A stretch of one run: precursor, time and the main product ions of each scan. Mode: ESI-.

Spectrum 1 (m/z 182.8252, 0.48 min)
[182.8250, 100]

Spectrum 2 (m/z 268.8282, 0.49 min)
[126.9051, 100]
[142.9133, 8]
[144.9292, 54]
[146.9289, 24]
[188.9198, 75]
[190.9169, 36]
[199.0948, 5]
[220.8280, 7]
[224.8387, 7]
[226.8396, 5]
[254.8152, 6]
[268.8279, 8]

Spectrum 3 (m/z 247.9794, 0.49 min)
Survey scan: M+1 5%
[126.9043, 60]
[174.8398, 100]

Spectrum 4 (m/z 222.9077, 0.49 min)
[100.9805, 5]
[126.9052, 100]
[148.9249, 12]
[150.9229, 7]
[174.8414, 52]
[175.8443, 28]
[204.9131, 12]
[206.9122, 13]
[220.8299, 7]

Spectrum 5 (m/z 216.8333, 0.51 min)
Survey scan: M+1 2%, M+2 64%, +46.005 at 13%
[172.8434, 100]
[174.8412, 8]

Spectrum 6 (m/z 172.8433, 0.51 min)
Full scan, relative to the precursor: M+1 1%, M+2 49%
[128.8922, 17]
[129.9729, 4]
[157.9675, 3]
[172.8432, 100]

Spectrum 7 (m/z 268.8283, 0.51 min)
[114.1849, 6]
[126.9051, 100]
[137.1004, 5]
[142.9138, 8]
[144.9109, 14]
[144.9296, 38]
[146.9279, 23]
[188.9192, 38]
[190.9172, 17]
[220.8318, 7]
[221.8315, 4]
[222.8432, 5]
[224.8390, 9]
[226.8325, 8]
[242.8793, 5]

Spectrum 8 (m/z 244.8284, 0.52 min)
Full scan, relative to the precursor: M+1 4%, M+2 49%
[126.9059, 36]
[172.8440, 100]

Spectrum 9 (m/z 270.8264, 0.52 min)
[126.9043, 100]
[144.9123, 22]
[144.9298, 55]
[146.9273, 83]
[167.9201, 6]
[172.8391, 7]
[188.9200, 44]
[190.9162, 49]
[190.9977, 5]
[196.9100, 6]
[252.8987, 8]
[268.8296, 7]
[270.8271, 7]

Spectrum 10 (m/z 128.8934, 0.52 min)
[126.9053, 100]

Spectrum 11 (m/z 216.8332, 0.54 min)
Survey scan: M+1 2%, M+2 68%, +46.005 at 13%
[172.8433, 100]
[174.8408, 8]

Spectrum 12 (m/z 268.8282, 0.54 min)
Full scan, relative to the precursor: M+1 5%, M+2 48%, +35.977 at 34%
[126.9054, 100]
[144.9299, 42]

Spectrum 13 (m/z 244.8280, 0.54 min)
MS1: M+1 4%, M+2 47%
[172.8427, 100]

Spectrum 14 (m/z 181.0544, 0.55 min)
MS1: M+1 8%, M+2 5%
[180.8428, 100]
[181.0533, 82]

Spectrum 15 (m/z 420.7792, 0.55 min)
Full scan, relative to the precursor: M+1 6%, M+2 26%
[126.9066, 100]
[178.9185, 30]
[182.8270, 32]
[302.8309, 35]

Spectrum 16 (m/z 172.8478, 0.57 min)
[128.8948, 100]

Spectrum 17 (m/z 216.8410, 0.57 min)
[172.8433, 100]
[174.8408, 9]

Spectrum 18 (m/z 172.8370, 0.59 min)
[172.8440, 100]

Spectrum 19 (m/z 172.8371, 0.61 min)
[128.8940, 100]

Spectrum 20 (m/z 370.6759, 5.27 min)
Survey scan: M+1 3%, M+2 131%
[158.8459, 100]
[160.8414, 98]
[306.8954, 36]

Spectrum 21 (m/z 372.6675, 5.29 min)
[158.8444, 21]
[160.8427, 100]
[162.8397, 50]
[206.9369, 19]
[343.3819, 14]

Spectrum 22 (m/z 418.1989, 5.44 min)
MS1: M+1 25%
[118.0398, 26]
[126.9032, 27]
[163.0888, 87]
[190.0969, 57]
[252.0888, 37]
[418.1969, 100]

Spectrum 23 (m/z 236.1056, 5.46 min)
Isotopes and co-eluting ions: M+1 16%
[175.8836, 82]
[192.1167, 100]

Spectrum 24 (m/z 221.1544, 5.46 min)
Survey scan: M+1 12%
[221.1548, 100]

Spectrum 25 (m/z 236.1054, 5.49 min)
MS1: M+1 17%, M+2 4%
[177.0924, 58]
[192.1141, 100]

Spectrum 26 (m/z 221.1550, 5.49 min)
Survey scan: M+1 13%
[205.1228, 49]
[221.1560, 100]

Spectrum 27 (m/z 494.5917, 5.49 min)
[126.9041, 100]

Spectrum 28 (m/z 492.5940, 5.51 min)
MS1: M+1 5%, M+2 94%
[126.9025, 100]

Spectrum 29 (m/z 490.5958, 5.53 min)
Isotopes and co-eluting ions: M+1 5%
[402.1061, 100]

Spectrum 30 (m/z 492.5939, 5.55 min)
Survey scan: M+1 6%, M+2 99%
[126.9050, 100]

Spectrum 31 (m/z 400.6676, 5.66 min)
[294.9016, 100]

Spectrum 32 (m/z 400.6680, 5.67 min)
[294.9099, 100]

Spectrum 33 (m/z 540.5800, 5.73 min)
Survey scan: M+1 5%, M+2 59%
[126.9053, 100]

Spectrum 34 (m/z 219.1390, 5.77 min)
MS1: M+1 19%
[116.9749, 77]
[136.0018, 52]
[219.1410, 100]

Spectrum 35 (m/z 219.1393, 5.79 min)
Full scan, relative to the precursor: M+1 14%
[219.1399, 100]

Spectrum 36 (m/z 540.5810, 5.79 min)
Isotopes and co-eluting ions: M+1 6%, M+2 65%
[126.9056, 100]

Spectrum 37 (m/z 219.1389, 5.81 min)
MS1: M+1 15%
[219.1403, 100]

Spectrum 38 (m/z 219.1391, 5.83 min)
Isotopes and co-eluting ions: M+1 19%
[174.8392, 36]
[219.1417, 100]

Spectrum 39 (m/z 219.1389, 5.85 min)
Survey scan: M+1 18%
[174.8382, 36]
[219.1391, 100]

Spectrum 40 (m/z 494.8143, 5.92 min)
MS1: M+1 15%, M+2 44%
[126.9053, 87]
[288.8156, 100]

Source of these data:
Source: Asparagopsis taxiformis
Mass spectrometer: Bruker timsTOF
Sampling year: 2021
Material: gametophyte thalli
Time: Winter
This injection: site: Bat galim
Study: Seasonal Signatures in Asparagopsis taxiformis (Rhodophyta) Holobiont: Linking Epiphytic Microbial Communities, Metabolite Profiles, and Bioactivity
